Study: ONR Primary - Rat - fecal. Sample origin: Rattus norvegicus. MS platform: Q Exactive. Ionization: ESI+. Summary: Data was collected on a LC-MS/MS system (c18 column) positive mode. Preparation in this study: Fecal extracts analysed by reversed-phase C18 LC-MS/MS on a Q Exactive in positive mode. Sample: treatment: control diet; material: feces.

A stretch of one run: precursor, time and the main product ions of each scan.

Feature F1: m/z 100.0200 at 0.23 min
mass_to_charge=56.0500 | intensity=3; mass_to_charge=56.9653 | intensity=10; mass_to_charge=58.9538 | intensity=11; mass_to_charge=58.9983 | intensity=79; mass_to_charge=59.9991 | intensity=5; mass_to_charge=77.0086 | intensity=62; mass_to_charge=78.0094 | intensity=3; mass_to_charge=82.0139 | intensity=100; mass_to_charge=83.0144 | intensity=6; mass_to_charge=95.0189 | intensity=12

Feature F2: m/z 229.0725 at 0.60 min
mass_to_charge=61.0111 | intensity=9; mass_to_charge=70.0655 | intensity=12; mass_to_charge=85.0286 | intensity=4; mass_to_charge=87.0265 | intensity=17; mass_to_charge=105.0370 | intensity=3; mass_to_charge=133.0318 | intensity=100; mass_to_charge=134.0354 | intensity=11; mass_to_charge=135.0277 | intensity=4; mass_to_charge=184.0427 | intensity=4; mass_to_charge=229.0724 | intensity=2

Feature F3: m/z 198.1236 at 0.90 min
mass_to_charge=74.0970 | intensity=20; mass_to_charge=84.0813 | intensity=5; mass_to_charge=95.0860 | intensity=6; mass_to_charge=100.0762 | intensity=5; mass_to_charge=134.0965 | intensity=5; mass_to_charge=138.0919 | intensity=13; mass_to_charge=152.1074 | intensity=12; mass_to_charge=180.1134 | intensity=90; mass_to_charge=181.1174 | intensity=5; mass_to_charge=198.1265 | intensity=100

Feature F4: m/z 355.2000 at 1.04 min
mass_to_charge=64.9927 | intensity=5; mass_to_charge=68.0955 | intensity=5; mass_to_charge=84.0811 | intensity=12; mass_to_charge=153.1073 | intensity=5; mass_to_charge=168.1632 | intensity=6; mass_to_charge=178.0717 | intensity=10; mass_to_charge=207.1113 | intensity=5; mass_to_charge=245.9754 | intensity=5; mass_to_charge=355.1980 | intensity=100

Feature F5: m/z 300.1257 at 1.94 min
mass_to_charge=145.8417 | intensity=6; mass_to_charge=152.0710 | intensity=11; mass_to_charge=200.0751 | intensity=12; mass_to_charge=255.7687 | intensity=6; mass_to_charge=300.1280 | intensity=100

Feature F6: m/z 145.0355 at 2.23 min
mass_to_charge=62.9294 | intensity=3; mass_to_charge=84.9599 | intensity=74; mass_to_charge=85.9636 | intensity=7; mass_to_charge=97.0076 | intensity=7; mass_to_charge=100.1121 | intensity=3; mass_to_charge=102.9706 | intensity=14; mass_to_charge=118.0652 | intensity=3; mass_to_charge=121.9661 | intensity=33; mass_to_charge=122.0193 | intensity=100; mass_to_charge=126.9555 | intensity=3

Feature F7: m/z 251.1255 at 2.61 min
mass_to_charge=70.0655 | intensity=3; mass_to_charge=85.9553 | intensity=1; mass_to_charge=137.0396 | intensity=1; mass_to_charge=150.8615 | intensity=1; mass_to_charge=206.1185 | intensity=2; mass_to_charge=208.1317 | intensity=1; mass_to_charge=232.9279 | intensity=2; mass_to_charge=234.1489 | intensity=11; mass_to_charge=251.1253 | intensity=100

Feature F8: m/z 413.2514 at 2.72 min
mass_to_charge=70.0655 | intensity=11; mass_to_charge=72.0811 | intensity=14; mass_to_charge=84.0811 | intensity=8; mass_to_charge=94.8769 | intensity=7; mass_to_charge=280.3459 | intensity=7; mass_to_charge=413.2520 | intensity=100

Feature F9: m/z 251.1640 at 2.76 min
mass_to_charge=81.0701 | intensity=75; mass_to_charge=93.0701 | intensity=80; mass_to_charge=95.0854 | intensity=73; mass_to_charge=107.0855 | intensity=100; mass_to_charge=109.0648 | intensity=38; mass_to_charge=133.1011 | intensity=84; mass_to_charge=173.1332 | intensity=56; mass_to_charge=191.1434 | intensity=78; mass_to_charge=193.1221 | intensity=79; mass_to_charge=233.1532 | intensity=92

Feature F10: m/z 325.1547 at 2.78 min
mass_to_charge=55.0549 | intensity=5; mass_to_charge=70.0654 | intensity=4; mass_to_charge=83.0491 | intensity=5; mass_to_charge=84.0808 | intensity=5; mass_to_charge=86.0969 | intensity=4; mass_to_charge=101.0600 | intensity=5; mass_to_charge=196.0966 | intensity=4; mass_to_charge=225.1023 | intensity=45; mass_to_charge=307.1664 | intensity=4; mass_to_charge=325.1526 | intensity=100

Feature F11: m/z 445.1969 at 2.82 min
mass_to_charge=72.0811 | intensity=49; mass_to_charge=84.0807 | intensity=8; mass_to_charge=86.0965 | intensity=12; mass_to_charge=98.0609 | intensity=7; mass_to_charge=115.0867 | intensity=8; mass_to_charge=297.0754 | intensity=76; mass_to_charge=314.0771 | intensity=10; mass_to_charge=357.0969 | intensity=100; mass_to_charge=428.1702 | intensity=38; mass_to_charge=445.1945 | intensity=59

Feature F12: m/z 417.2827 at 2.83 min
mass_to_charge=70.0655 | intensity=10; mass_to_charge=82.0411 | intensity=4; mass_to_charge=84.0807 | intensity=6; mass_to_charge=86.0965 | intensity=8; mass_to_charge=89.0599 | intensity=5; mass_to_charge=120.0807 | intensity=8; mass_to_charge=143.0330 | intensity=5; mass_to_charge=417.2812 | intensity=100

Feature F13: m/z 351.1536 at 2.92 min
mass_to_charge=56.9249 | intensity=3; mass_to_charge=69.9752 | intensity=4; mass_to_charge=194.0431 | intensity=9; mass_to_charge=238.0685 | intensity=100; mass_to_charge=243.7874 | intensity=4; mass_to_charge=307.1685 | intensity=4; mass_to_charge=351.1500 | intensity=63

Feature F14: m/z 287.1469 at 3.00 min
mass_to_charge=51.9702 | intensity=4; mass_to_charge=84.0811 | intensity=6; mass_to_charge=85.0473 | intensity=4; mass_to_charge=93.0516 | intensity=4; mass_to_charge=100.0755 | intensity=5; mass_to_charge=110.0529 | intensity=5; mass_to_charge=215.1267 | intensity=20; mass_to_charge=216.2157 | intensity=5; mass_to_charge=269.1906 | intensity=8; mass_to_charge=287.1467 | intensity=100

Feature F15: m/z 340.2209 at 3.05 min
mass_to_charge=93.9082 | intensity=1; mass_to_charge=99.0801 | intensity=1; mass_to_charge=137.9270 | intensity=1; mass_to_charge=182.0494 | intensity=6; mass_to_charge=193.0742 | intensity=1; mass_to_charge=208.0288 | intensity=7; mass_to_charge=253.1886 | intensity=14; mass_to_charge=310.2099 | intensity=11; mass_to_charge=340.2208 | intensity=100

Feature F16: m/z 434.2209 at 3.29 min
mass_to_charge=189.1260 | intensity=5; mass_to_charge=211.1480 | intensity=5; mass_to_charge=229.1950 | intensity=16; mass_to_charge=253.1948 | intensity=27; mass_to_charge=271.2050 | intensity=45; mass_to_charge=299.1691 | intensity=7; mass_to_charge=299.2003 | intensity=100; mass_to_charge=301.2176 | intensity=7; mass_to_charge=317.2114 | intensity=24; mass_to_charge=381.1753 | intensity=16

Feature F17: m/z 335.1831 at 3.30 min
mass_to_charge=81.0702 | intensity=14; mass_to_charge=84.0809 | intensity=7; mass_to_charge=159.8276 | intensity=7; mass_to_charge=188.9782 | intensity=6; mass_to_charge=235.0977 | intensity=6; mass_to_charge=281.1165 | intensity=9; mass_to_charge=299.1984 | intensity=7; mass_to_charge=335.1827 | intensity=100

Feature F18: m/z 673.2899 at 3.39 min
mass_to_charge=285.1598 | intensity=8; mass_to_charge=325.1551 | intensity=2; mass_to_charge=343.1658 | intensity=37; mass_to_charge=344.1733 | intensity=100; mass_to_charge=345.1766 | intensity=8; mass_to_charge=469.2561 | intensity=5; mass_to_charge=673.2916 | intensity=12

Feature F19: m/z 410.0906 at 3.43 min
mass_to_charge=56.9652 | intensity=6; mass_to_charge=249.0434 | intensity=12; mass_to_charge=267.0553 | intensity=6; mass_to_charge=299.0937 | intensity=6; mass_to_charge=325.0742 | intensity=68; mass_to_charge=343.0860 | intensity=38; mass_to_charge=351.0528 | intensity=7; mass_to_charge=369.0657 | intensity=100; mass_to_charge=387.0754 | intensity=91; mass_to_charge=388.0830 | intensity=6

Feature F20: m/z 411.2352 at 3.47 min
mass_to_charge=84.0815 | intensity=5; mass_to_charge=214.1056 | intensity=6; mass_to_charge=282.3189 | intensity=6; mass_to_charge=329.9905 | intensity=6; mass_to_charge=331.1766 | intensity=7; mass_to_charge=376.9706 | intensity=6; mass_to_charge=393.2281 | intensity=32; mass_to_charge=411.2359 | intensity=100

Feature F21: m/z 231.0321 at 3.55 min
mass_to_charge=84.9593 | intensity=3; mass_to_charge=95.0857 | intensity=3; mass_to_charge=123.0807 | intensity=3; mass_to_charge=151.0755 | intensity=100; mass_to_charge=171.1168 | intensity=3; mass_to_charge=185.1327 | intensity=3; mass_to_charge=192.9112 | intensity=3; mass_to_charge=206.9490 | intensity=3; mass_to_charge=218.0452 | intensity=49; mass_to_charge=231.0331 | intensity=6

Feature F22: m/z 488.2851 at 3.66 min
mass_to_charge=107.0853 | intensity=3; mass_to_charge=110.0713 | intensity=11; mass_to_charge=178.0980 | intensity=23; mass_to_charge=184.1084 | intensity=5; mass_to_charge=196.1082 | intensity=100; mass_to_charge=197.1114 | intensity=3; mass_to_charge=211.7753 | intensity=3; mass_to_charge=447.2705 | intensity=4; mass_to_charge=454.2900 | intensity=3; mass_to_charge=488.2878 | intensity=17

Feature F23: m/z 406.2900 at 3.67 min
mass_to_charge=55.9615 | intensity=41; mass_to_charge=95.0856 | intensity=90; mass_to_charge=119.0846 | intensity=50; mass_to_charge=121.1019 | intensity=52; mass_to_charge=156.8114 | intensity=53; mass_to_charge=288.7462 | intensity=55; mass_to_charge=335.2360 | intensity=86; mass_to_charge=353.2496 | intensity=100; mass_to_charge=387.2527 | intensity=80

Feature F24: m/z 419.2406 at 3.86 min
mass_to_charge=121.1012 | intensity=15; mass_to_charge=161.1328 | intensity=14; mass_to_charge=190.9505 | intensity=13; mass_to_charge=247.0390 | intensity=13; mass_to_charge=254.7270 | intensity=14; mass_to_charge=289.0971 | intensity=31; mass_to_charge=289.8183 | intensity=13; mass_to_charge=419.2418 | intensity=100

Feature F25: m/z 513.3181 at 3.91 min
mass_to_charge=50.9889 | intensity=2; mass_to_charge=51.0753 | intensity=3; mass_to_charge=55.9698 | intensity=3; mass_to_charge=75.0270 | intensity=4; mass_to_charge=124.0427 | intensity=20; mass_to_charge=206.0847 | intensity=15; mass_to_charge=337.2526 | intensity=6; mass_to_charge=513.3194 | intensity=100

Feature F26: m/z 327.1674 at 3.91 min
mass_to_charge=81.0702 | intensity=3; mass_to_charge=145.1014 | intensity=2; mass_to_charge=147.0657 | intensity=3; mass_to_charge=152.0713 | intensity=3; mass_to_charge=159.1174 | intensity=2; mass_to_charge=161.1327 | intensity=3; mass_to_charge=202.0838 | intensity=57; mass_to_charge=253.1959 | intensity=9; mass_to_charge=303.6688 | intensity=7; mass_to_charge=327.1678 | intensity=100

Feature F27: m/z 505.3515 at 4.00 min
mass_to_charge=84.9600 | intensity=6; mass_to_charge=95.0859 | intensity=4; mass_to_charge=116.0714 | intensity=4; mass_to_charge=121.1013 | intensity=5; mass_to_charge=159.1170 | intensity=6; mass_to_charge=401.1996 | intensity=17; mass_to_charge=419.2132 | intensity=10; mass_to_charge=437.2239 | intensity=11; mass_to_charge=465.2176 | intensity=17; mass_to_charge=483.2271 | intensity=100

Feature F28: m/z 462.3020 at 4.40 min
mass_to_charge=57.9343 | intensity=6; mass_to_charge=75.0266 | intensity=100; mass_to_charge=92.0530 | intensity=8; mass_to_charge=108.9450 | intensity=6; mass_to_charge=129.9759 | intensity=6; mass_to_charge=140.0446 | intensity=7; mass_to_charge=174.0956 | intensity=15; mass_to_charge=335.2367 | intensity=27; mass_to_charge=353.2484 | intensity=13; mass_to_charge=444.2960 | intensity=33

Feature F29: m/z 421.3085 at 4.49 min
mass_to_charge=95.0858 | intensity=58; mass_to_charge=107.0857 | intensity=45; mass_to_charge=131.0855 | intensity=41; mass_to_charge=133.1009 | intensity=47; mass_to_charge=145.1011 | intensity=55; mass_to_charge=157.1013 | intensity=37; mass_to_charge=159.1172 | intensity=52; mass_to_charge=173.1323 | intensity=73; mass_to_charge=199.1482 | intensity=43; mass_to_charge=421.3069 | intensity=100

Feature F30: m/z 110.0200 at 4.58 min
mass_to_charge=67.0546 | intensity=17; mass_to_charge=72.9376 | intensity=4; mass_to_charge=77.9989 | intensity=11; mass_to_charge=81.0701 | intensity=5; mass_to_charge=86.0065 | intensity=3; mass_to_charge=87.0042 | intensity=100; mass_to_charge=88.0043 | intensity=4; mass_to_charge=96.0093 | intensity=10; mass_to_charge=97.0098 | intensity=3

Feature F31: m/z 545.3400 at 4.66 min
mass_to_charge=65.0825 | intensity=3; mass_to_charge=113.8388 | intensity=3; mass_to_charge=143.1758 | intensity=3; mass_to_charge=196.0426 | intensity=3; mass_to_charge=257.7645 | intensity=3; mass_to_charge=318.1958 | intensity=3; mass_to_charge=504.3121 | intensity=100; mass_to_charge=505.3146 | intensity=15

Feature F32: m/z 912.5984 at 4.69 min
mass_to_charge=431.2773 | intensity=73; mass_to_charge=432.2807 | intensity=8; mass_to_charge=504.3121 | intensity=100; mass_to_charge=505.3139 | intensity=11

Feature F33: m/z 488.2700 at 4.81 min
mass_to_charge=61.9272 | intensity=7; mass_to_charge=80.9481 | intensity=70; mass_to_charge=82.9455 | intensity=8; mass_to_charge=121.1018 | intensity=7; mass_to_charge=160.8152 | intensity=7; mass_to_charge=430.1590 | intensity=8; mass_to_charge=447.2444 | intensity=35; mass_to_charge=464.2421 | intensity=9; mass_to_charge=465.2533 | intensity=100; mass_to_charge=466.2608 | intensity=7

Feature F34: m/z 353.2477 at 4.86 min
mass_to_charge=81.0700 | intensity=13; mass_to_charge=95.0858 | intensity=27; mass_to_charge=107.0855 | intensity=13; mass_to_charge=125.0963 | intensity=13; mass_to_charge=145.1012 | intensity=16; mass_to_charge=157.1016 | intensity=16; mass_to_charge=159.1175 | intensity=27; mass_to_charge=171.1169 | intensity=12; mass_to_charge=211.1488 | intensity=16; mass_to_charge=335.2385 | intensity=100

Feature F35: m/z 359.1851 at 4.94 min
mass_to_charge=126.0575 | intensity=6; mass_to_charge=129.1704 | intensity=7; mass_to_charge=191.0519 | intensity=7; mass_to_charge=201.8660 | intensity=6; mass_to_charge=231.0847 | intensity=12; mass_to_charge=244.8917 | intensity=6; mass_to_charge=335.3315 | intensity=7; mass_to_charge=359.1815 | intensity=100

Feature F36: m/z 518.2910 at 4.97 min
mass_to_charge=56.0873 | intensity=5; mass_to_charge=65.9140 | intensity=5; mass_to_charge=119.1267 | intensity=6; mass_to_charge=127.9461 | intensity=6; mass_to_charge=393.1287 | intensity=7; mass_to_charge=431.2480 | intensity=13; mass_to_charge=449.2550 | intensity=24; mass_to_charge=467.2698 | intensity=31; mass_to_charge=518.2927 | intensity=100

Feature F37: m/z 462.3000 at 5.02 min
mass_to_charge=75.0266 | intensity=100; mass_to_charge=92.0528 | intensity=26; mass_to_charge=95.0856 | intensity=2; mass_to_charge=131.0851 | intensity=3; mass_to_charge=133.1015 | intensity=2; mass_to_charge=159.1175 | intensity=3; mass_to_charge=335.2381 | intensity=4; mass_to_charge=353.2463 | intensity=3; mass_to_charge=414.3020 | intensity=11; mass_to_charge=444.2959 | intensity=3

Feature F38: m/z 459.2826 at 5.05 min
mass_to_charge=66.9593 | intensity=1; mass_to_charge=70.9146 | intensity=1; mass_to_charge=75.9500 | intensity=1; mass_to_charge=103.0631 | intensity=1; mass_to_charge=169.0942 | intensity=3; mass_to_charge=251.0998 | intensity=2; mass_to_charge=318.2236 | intensity=1; mass_to_charge=400.2446 | intensity=17; mass_to_charge=459.2827 | intensity=100

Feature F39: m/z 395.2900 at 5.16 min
mass_to_charge=233.0953 | intensity=5; mass_to_charge=337.2045 | intensity=58; mass_to_charge=355.2168 | intensity=100; mass_to_charge=373.2266 | intensity=26; mass_to_charge=395.2879 | intensity=49

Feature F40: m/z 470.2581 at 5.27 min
mass_to_charge=70.9999 | intensity=3; mass_to_charge=77.0225 | intensity=8; mass_to_charge=80.9478 | intensity=6; mass_to_charge=429.2303 | intensity=29; mass_to_charge=447.2426 | intensity=100; mass_to_charge=448.2461 | intensity=10

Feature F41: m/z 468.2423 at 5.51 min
mass_to_charge=80.9481 | intensity=28; mass_to_charge=142.8978 | intensity=7; mass_to_charge=184.0734 | intensity=38; mass_to_charge=247.9601 | intensity=7; mass_to_charge=300.8952 | intensity=7; mass_to_charge=314.2579 | intensity=7; mass_to_charge=427.2175 | intensity=46; mass_to_charge=433.2328 | intensity=11; mass_to_charge=445.2269 | intensity=100; mass_to_charge=446.2270 | intensity=12

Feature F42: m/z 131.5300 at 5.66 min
mass_to_charge=72.9377 | intensity=21; mass_to_charge=87.0040 | intensity=63; mass_to_charge=88.0043 | intensity=100; mass_to_charge=89.0024 | intensity=26; mass_to_charge=90.9478 | intensity=8; mass_to_charge=91.0546 | intensity=29; mass_to_charge=97.0096 | intensity=75; mass_to_charge=98.0076 | intensity=19; mass_to_charge=113.9639 | intensity=37; mass_to_charge=115.9639 | intensity=29

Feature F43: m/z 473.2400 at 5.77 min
mass_to_charge=80.9481 | intensity=100; mass_to_charge=82.9455 | intensity=7; mass_to_charge=413.2390 | intensity=3; mass_to_charge=414.2407 | intensity=3; mass_to_charge=431.2491 | intensity=9; mass_to_charge=432.2487 | intensity=4; mass_to_charge=437.2617 | intensity=13; mass_to_charge=449.2576 | intensity=14; mass_to_charge=450.2619 | intensity=8; mass_to_charge=473.2404 | intensity=6

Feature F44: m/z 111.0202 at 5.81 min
mass_to_charge=70.0657 | intensity=2; mass_to_charge=70.9422 | intensity=3; mass_to_charge=77.9991 | intensity=11; mass_to_charge=79.0183 | intensity=4; mass_to_charge=87.0042 | intensity=100; mass_to_charge=88.0043 | intensity=37; mass_to_charge=89.0019 | intensity=4; mass_to_charge=96.0094 | intensity=11; mass_to_charge=97.0096 | intensity=18; mass_to_charge=98.0071 | intensity=2

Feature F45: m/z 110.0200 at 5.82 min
mass_to_charge=67.0545 | intensity=10; mass_to_charge=72.9376 | intensity=3; mass_to_charge=77.9990 | intensity=12; mass_to_charge=81.0702 | intensity=2; mass_to_charge=87.0041 | intensity=100; mass_to_charge=88.0041 | intensity=9; mass_to_charge=90.9478 | intensity=2; mass_to_charge=96.0091 | intensity=11; mass_to_charge=97.0099 | intensity=5

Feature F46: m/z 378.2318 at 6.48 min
mass_to_charge=125.8431 | intensity=6; mass_to_charge=297.1012 | intensity=8; mass_to_charge=319.1954 | intensity=13; mass_to_charge=337.2043 | intensity=100; mass_to_charge=338.2072 | intensity=9; mass_to_charge=355.2164 | intensity=14

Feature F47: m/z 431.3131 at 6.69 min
mass_to_charge=90.9767 | intensity=18; mass_to_charge=158.9640 | intensity=21; mass_to_charge=226.9519 | intensity=13; mass_to_charge=345.2141 | intensity=2; mass_to_charge=431.3138 | intensity=100

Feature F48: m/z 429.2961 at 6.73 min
mass_to_charge=53.0222 | intensity=1; mass_to_charge=109.9574 | intensity=1; mass_to_charge=111.8471 | intensity=2; mass_to_charge=115.0367 | intensity=14; mass_to_charge=149.0962 | intensity=1; mass_to_charge=175.8838 | intensity=1; mass_to_charge=206.1888 | intensity=1; mass_to_charge=250.8193 | intensity=1; mass_to_charge=280.1541 | intensity=1; mass_to_charge=429.2972 | intensity=100

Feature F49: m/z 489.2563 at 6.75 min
mass_to_charge=90.9768 | intensity=29; mass_to_charge=143.8315 | intensity=3; mass_to_charge=155.8357 | intensity=4; mass_to_charge=421.2695 | intensity=100; mass_to_charge=422.2718 | intensity=14; mass_to_charge=489.2562 | intensity=18

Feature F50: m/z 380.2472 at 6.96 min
mass_to_charge=114.0784 | intensity=4; mass_to_charge=125.9598 | intensity=4; mass_to_charge=189.0060 | intensity=8; mass_to_charge=321.2115 | intensity=52; mass_to_charge=322.2129 | intensity=4; mass_to_charge=339.2215 | intensity=100; mass_to_charge=346.2703 | intensity=5; mass_to_charge=357.2311 | intensity=48; mass_to_charge=375.2478 | intensity=6; mass_to_charge=380.2501 | intensity=28

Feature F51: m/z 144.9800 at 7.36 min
mass_to_charge=62.9295 | intensity=19; mass_to_charge=103.9557 | intensity=11; mass_to_charge=121.9663 | intensity=100; mass_to_charge=144.9823 | intensity=5

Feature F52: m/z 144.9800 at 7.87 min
mass_to_charge=62.9295 | intensity=20; mass_to_charge=103.9556 | intensity=12; mass_to_charge=121.9662 | intensity=100; mass_to_charge=144.9822 | intensity=5

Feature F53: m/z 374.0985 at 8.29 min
mass_to_charge=73.0472 | intensity=38; mass_to_charge=90.9769 | intensity=15; mass_to_charge=91.0575 | intensity=100; mass_to_charge=92.0566 | intensity=7; mass_to_charge=93.0544 | intensity=23; mass_to_charge=158.9633 | intensity=7; mass_to_charge=286.0082 | intensity=10; mass_to_charge=287.0065 | intensity=41; mass_to_charge=288.0069 | intensity=10; mass_to_charge=357.0732 | intensity=9

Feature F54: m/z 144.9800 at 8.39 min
mass_to_charge=62.9295 | intensity=21; mass_to_charge=103.9557 | intensity=12; mass_to_charge=121.9662 | intensity=100; mass_to_charge=144.9822 | intensity=6

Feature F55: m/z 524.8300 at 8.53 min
mass_to_charge=63.0386 | intensity=4; mass_to_charge=64.9776 | intensity=5; mass_to_charge=113.9043 | intensity=4; mass_to_charge=138.9789 | intensity=5; mass_to_charge=184.8892 | intensity=100; mass_to_charge=252.8766 | intensity=41; mass_to_charge=320.8631 | intensity=23

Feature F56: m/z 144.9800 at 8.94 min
mass_to_charge=62.9295 | intensity=19; mass_to_charge=103.9556 | intensity=13; mass_to_charge=121.9662 | intensity=100; mass_to_charge=144.9822 | intensity=5

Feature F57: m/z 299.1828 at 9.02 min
mass_to_charge=65.0850 | intensity=6; mass_to_charge=80.9484 | intensity=14; mass_to_charge=90.9772 | intensity=24; mass_to_charge=96.0705 | intensity=6; mass_to_charge=206.0464 | intensity=7; mass_to_charge=257.9696 | intensity=6; mass_to_charge=299.1826 | intensity=100

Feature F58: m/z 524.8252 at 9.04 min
mass_to_charge=117.9398 | intensity=5; mass_to_charge=184.8892 | intensity=100; mass_to_charge=202.2340 | intensity=5; mass_to_charge=229.1082 | intensity=5; mass_to_charge=244.0218 | intensity=6; mass_to_charge=252.8762 | intensity=81; mass_to_charge=320.8633 | intensity=25; mass_to_charge=390.9634 | intensity=6; mass_to_charge=474.5762 | intensity=6; mass_to_charge=482.4020 | intensity=7

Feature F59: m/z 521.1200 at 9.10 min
mass_to_charge=73.0473 | intensity=6; mass_to_charge=90.9768 | intensity=7; mass_to_charge=91.0577 | intensity=8; mass_to_charge=149.0443 | intensity=8; mass_to_charge=167.0560 | intensity=11; mass_to_charge=223.0642 | intensity=77; mass_to_charge=225.0430 | intensity=70; mass_to_charge=227.0236 | intensity=6; mass_to_charge=281.0510 | intensity=15; mass_to_charge=299.0614 | intensity=100

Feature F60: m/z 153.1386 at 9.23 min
mass_to_charge=52.9341 | intensity=2; mass_to_charge=88.0043 | intensity=5; mass_to_charge=89.0022 | intensity=31; mass_to_charge=90.0006 | intensity=3; mass_to_charge=98.0074 | intensity=16; mass_to_charge=100.0142 | intensity=3; mass_to_charge=112.0188 | intensity=3; mass_to_charge=117.9596 | intensity=12; mass_to_charge=135.9706 | intensity=3; mass_to_charge=153.1388 | intensity=100

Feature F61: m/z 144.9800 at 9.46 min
mass_to_charge=62.9295 | intensity=17; mass_to_charge=103.9556 | intensity=11; mass_to_charge=121.9662 | intensity=100; mass_to_charge=144.9823 | intensity=6

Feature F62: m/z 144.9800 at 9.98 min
mass_to_charge=62.9295 | intensity=19; mass_to_charge=103.9556 | intensity=11; mass_to_charge=121.9662 | intensity=100; mass_to_charge=144.9822 | intensity=6

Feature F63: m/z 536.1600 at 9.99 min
mass_to_charge=73.0473 | intensity=12; mass_to_charge=91.0575 | intensity=20; mass_to_charge=149.0449 | intensity=21; mass_to_charge=167.0556 | intensity=40; mass_to_charge=195.9704 | intensity=14; mass_to_charge=281.0508 | intensity=12; mass_to_charge=299.0617 | intensity=100; mass_to_charge=300.0627 | intensity=12; mass_to_charge=344.9768 | intensity=13; mass_to_charge=415.0346 | intensity=8

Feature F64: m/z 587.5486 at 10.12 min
mass_to_charge=55.9563 | intensity=5; mass_to_charge=59.0497 | intensity=27; mass_to_charge=63.9577 | intensity=5; mass_to_charge=74.0267 | intensity=6; mass_to_charge=80.9057 | intensity=6; mass_to_charge=155.0172 | intensity=7; mass_to_charge=287.8240 | intensity=7; mass_to_charge=302.8232 | intensity=8; mass_to_charge=536.8962 | intensity=7; mass_to_charge=587.5494 | intensity=100

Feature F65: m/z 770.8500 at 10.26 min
mass_to_charge=90.9767 | intensity=41; mass_to_charge=158.9642 | intensity=46; mass_to_charge=226.9520 | intensity=100; mass_to_charge=227.0195 | intensity=7; mass_to_charge=338.1935 | intensity=6; mass_to_charge=362.9265 | intensity=10; mass_to_charge=604.5267 | intensity=7; mass_to_charge=720.1653 | intensity=7

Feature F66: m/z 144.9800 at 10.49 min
mass_to_charge=62.9295 | intensity=20; mass_to_charge=103.9556 | intensity=11; mass_to_charge=121.9661 | intensity=100; mass_to_charge=144.9822 | intensity=7

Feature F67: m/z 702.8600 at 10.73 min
mass_to_charge=59.0495 | intensity=8; mass_to_charge=90.9767 | intensity=54; mass_to_charge=158.9644 | intensity=68; mass_to_charge=226.9517 | intensity=100; mass_to_charge=294.9365 | intensity=6; mass_to_charge=359.6993 | intensity=5; mass_to_charge=362.9255 | intensity=8; mass_to_charge=424.0065 | intensity=5; mass_to_charge=482.8607 | intensity=5; mass_to_charge=498.4050 | intensity=5

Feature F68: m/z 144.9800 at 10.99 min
mass_to_charge=62.9295 | intensity=18; mass_to_charge=103.9556 | intensity=12; mass_to_charge=121.9662 | intensity=100; mass_to_charge=144.9823 | intensity=6

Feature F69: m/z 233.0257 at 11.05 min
mass_to_charge=87.9771 | intensity=59; mass_to_charge=104.0083 | intensity=100; mass_to_charge=105.0033 | intensity=8; mass_to_charge=147.0144 | intensity=12; mass_to_charge=174.1274 | intensity=8

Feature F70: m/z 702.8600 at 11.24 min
mass_to_charge=90.9766 | intensity=51; mass_to_charge=132.8428 | intensity=5; mass_to_charge=158.9642 | intensity=47; mass_to_charge=199.8754 | intensity=6; mass_to_charge=226.9519 | intensity=100; mass_to_charge=362.9281 | intensity=11

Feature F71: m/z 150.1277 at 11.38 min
mass_to_charge=109.1024 | intensity=4; mass_to_charge=122.0966 | intensity=14; mass_to_charge=150.1279 | intensity=100

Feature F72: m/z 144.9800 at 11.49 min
mass_to_charge=62.9295 | intensity=17; mass_to_charge=103.9556 | intensity=12; mass_to_charge=121.9662 | intensity=100; mass_to_charge=144.9822 | intensity=6

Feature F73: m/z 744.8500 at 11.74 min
mass_to_charge=64.9779 | intensity=55; mass_to_charge=90.9771 | intensity=2; mass_to_charge=158.9643 | intensity=3; mass_to_charge=200.9524 | intensity=100; mass_to_charge=226.9524 | intensity=8; mass_to_charge=316.8165 | intensity=2; mass_to_charge=336.9289 | intensity=18; mass_to_charge=370.9615 | intensity=2; mass_to_charge=404.9152 | intensity=4

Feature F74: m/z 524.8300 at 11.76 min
mass_to_charge=64.9781 | intensity=6; mass_to_charge=67.0043 | intensity=3; mass_to_charge=90.9768 | intensity=4; mass_to_charge=118.8957 | intensity=4; mass_to_charge=160.0024 | intensity=3; mass_to_charge=184.8892 | intensity=100; mass_to_charge=192.8084 | intensity=4; mass_to_charge=252.8762 | intensity=56; mass_to_charge=320.8633 | intensity=43

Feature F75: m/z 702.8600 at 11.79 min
mass_to_charge=90.9768 | intensity=55; mass_to_charge=158.9643 | intensity=64; mass_to_charge=226.9519 | intensity=100; mass_to_charge=294.9385 | intensity=4; mass_to_charge=362.9264 | intensity=13; mass_to_charge=430.9148 | intensity=2

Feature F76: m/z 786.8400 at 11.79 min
mass_to_charge=64.9779 | intensity=39; mass_to_charge=90.9768 | intensity=6; mass_to_charge=106.9658 | intensity=5; mass_to_charge=158.9644 | intensity=13; mass_to_charge=174.9532 | intensity=100; mass_to_charge=200.9524 | intensity=56; mass_to_charge=226.9513 | intensity=6; mass_to_charge=242.9403 | intensity=26; mass_to_charge=310.9275 | intensity=32; mass_to_charge=378.9151 | intensity=25

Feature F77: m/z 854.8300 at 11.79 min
mass_to_charge=64.9779 | intensity=39; mass_to_charge=90.9770 | intensity=19; mass_to_charge=158.9649 | intensity=7; mass_to_charge=174.9530 | intensity=100; mass_to_charge=200.9524 | intensity=56; mass_to_charge=226.9530 | intensity=5; mass_to_charge=242.9413 | intensity=17; mass_to_charge=310.9283 | intensity=33; mass_to_charge=378.9176 | intensity=20; mass_to_charge=446.9059 | intensity=5

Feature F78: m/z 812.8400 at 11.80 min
mass_to_charge=64.9778 | intensity=56; mass_to_charge=90.9767 | intensity=16; mass_to_charge=158.9646 | intensity=8; mass_to_charge=200.9524 | intensity=100; mass_to_charge=226.9518 | intensity=8; mass_to_charge=336.9268 | intensity=31; mass_to_charge=404.9130 | intensity=5

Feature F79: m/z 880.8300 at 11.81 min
mass_to_charge=64.9778 | intensity=41; mass_to_charge=90.9769 | intensity=13; mass_to_charge=158.9645 | intensity=13; mass_to_charge=200.9525 | intensity=100; mass_to_charge=226.9518 | intensity=15; mass_to_charge=336.9273 | intensity=21; mass_to_charge=374.0676 | intensity=4; mass_to_charge=404.9144 | intensity=7; mass_to_charge=479.3437 | intensity=4; mass_to_charge=723.1933 | intensity=4

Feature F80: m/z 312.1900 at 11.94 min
mass_to_charge=84.9599 | intensity=46; mass_to_charge=174.9007 | intensity=27; mass_to_charge=189.1138 | intensity=13; mass_to_charge=192.9108 | intensity=54; mass_to_charge=210.9226 | intensity=21; mass_to_charge=220.9061 | intensity=27; mass_to_charge=230.8899 | intensity=11; mass_to_charge=238.9168 | intensity=14; mass_to_charge=248.9008 | intensity=100; mass_to_charge=266.9110 | intensity=58
